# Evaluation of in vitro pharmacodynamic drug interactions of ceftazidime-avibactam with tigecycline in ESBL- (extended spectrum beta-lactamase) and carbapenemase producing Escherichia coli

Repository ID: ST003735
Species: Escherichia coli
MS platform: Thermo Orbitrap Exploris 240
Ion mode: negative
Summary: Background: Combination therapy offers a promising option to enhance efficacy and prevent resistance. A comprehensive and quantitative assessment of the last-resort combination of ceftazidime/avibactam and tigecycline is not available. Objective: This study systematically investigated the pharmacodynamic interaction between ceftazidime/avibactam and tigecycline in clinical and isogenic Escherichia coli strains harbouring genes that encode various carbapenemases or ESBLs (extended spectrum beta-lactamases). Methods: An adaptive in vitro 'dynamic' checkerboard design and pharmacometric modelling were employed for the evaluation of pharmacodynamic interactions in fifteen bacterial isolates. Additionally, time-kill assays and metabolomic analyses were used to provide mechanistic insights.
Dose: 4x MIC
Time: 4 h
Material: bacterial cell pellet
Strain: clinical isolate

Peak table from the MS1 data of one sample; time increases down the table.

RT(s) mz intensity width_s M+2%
685 176.843 1.1e5 6 -
685 178.843 9.1e4 7 -
685 224.068 8.5e4 10 -
686 128.035 2.4e5 3 -
686 760.078 8.0e4 7 -
686 158.939 4.7e5 45 -
686 406.002 3.3e5 6 7
686 744.104 2.6e5 7 -
686 684.083 8.6e4 7 -
687 662.603 5.7e5 5 -
687 155.002 5.3e5 17 -
687 73.568 4.2e5 5 -
687 601.078 1.2e5 5 -
687 60.007 1.0e5 5 -
687 698.077 9.5e4 6 34
687 306.040 3.7e5 7 -
687 414.547 1.2e5 8 -
687 184.971 1.1e5 4 -
687 146.041 9.7e4 7 -
688 73.030 4.6e5 14 -
688 309.040 2.1e5 6 -
689 150.059 6.6e5 3 -
689 809.154 2.5e5 5 -
689 735.109 1.9e5 6 -
689 814.171 1.4e5 6 -
689 457.105 7.6e4 6 -
689 808.118 1.6e5 6 -
690 183.971 1.2e6 7 -
690 133.014 3.7e5 17 -
690 201.981 2.2e5 7 -
690 217.083 2.0e5 6 -
690 831.136 1.4e5 6 -
690 246.971 1.2e5 7 22
690 147.043 1.1e5 4 -
690 746.100 1.1e5 6 -
690 169.974 1.0e5 7 -
691 245.971 1.2e6 7 3
691 128.035 9.5e5 4 -
691 250.988 6.5e5 7 -
691 136.044 5.2e5 2 -
691 168.028 5.2e5 7 -
691 191.020 3.1e5 9 -
691 184.971 1.4e5 4 -
691 233.066 9.2e4 8 -
691 251.988 8.7e4 6 -
691 188.984 8.5e4 5 -
691 133.052 9.5e5 5 -
691 150.059 9.0e5 3 -
691 320.098 7.7e5 5 -
691 315.081 7.0e5 5 -
691 187.984 6.7e5 7 -
691 102.056 5.8e5 6 -
691 106.070 5.4e5 5 -
691 245.114 3.0e5 9 -
691 173.045 2.3e5 7 -
691 337.063 2.3e5 6 -
691 132.868 2.1e5 43 -
691 325.115 2.0e5 5 -
691 336.072 1.8e5 4 -
691 165.960 1.7e5 7 -
691 100.934 1.7e5 9 -
691 331.055 1.6e5 5 -
691 227.961 1.5e5 6 -
691 228.049 1.5e5 7 -
691 152.060 1.3e5 6 -
691 205.995 1.2e5 7 -
691 353.037 1.2e5 5 -
691 218.942 1.1e5 10 -
691 359.045 8.9e4 6 -
691 133.992 8.6e4 25 -
691 181.976 8.2e4 7 -
691 205.035 7.6e4 11 -
692 106.041 2.3e5 3 -
692 342.080 1.9e5 6 -
692 218.067 1.3e5 7 -
692 358.054 1.2e5 5 -
692 98.025 2.4e5 11 -
692 102.038 1.5e5 8 -
692 364.062 8.3e4 5 -
693 231.024 1.7e5 4 -
693 236.040 9.4e4 4 -
694 305.079 2.8e5 4 -
694 181.051 1.5e5 6 -
694 91.055 1.2e5 6 -
694 163.040 3.8e5 6 -
694 310.096 1.6e5 4 -
695 134.895 2.0e6 13 -
695 136.892 5.7e5 4 -
695 165.019 4.0e5 16 -
695 304.979 8.3e4 18 -
696 91.051 2.6e5 9 -
696 235.969 1.7e5 6 -
696 180.991 1.6e5 9 -
696 136.892 6.0e5 4 -
696 135.040 2.8e5 8 -
696 145.983 8.2e4 6 -
696 103.004 8.1e4 26 -
697 295.077 6.1e5 8 -
697 73.030 4.0e5 4 -
697 132.030 3.6e5 8 -
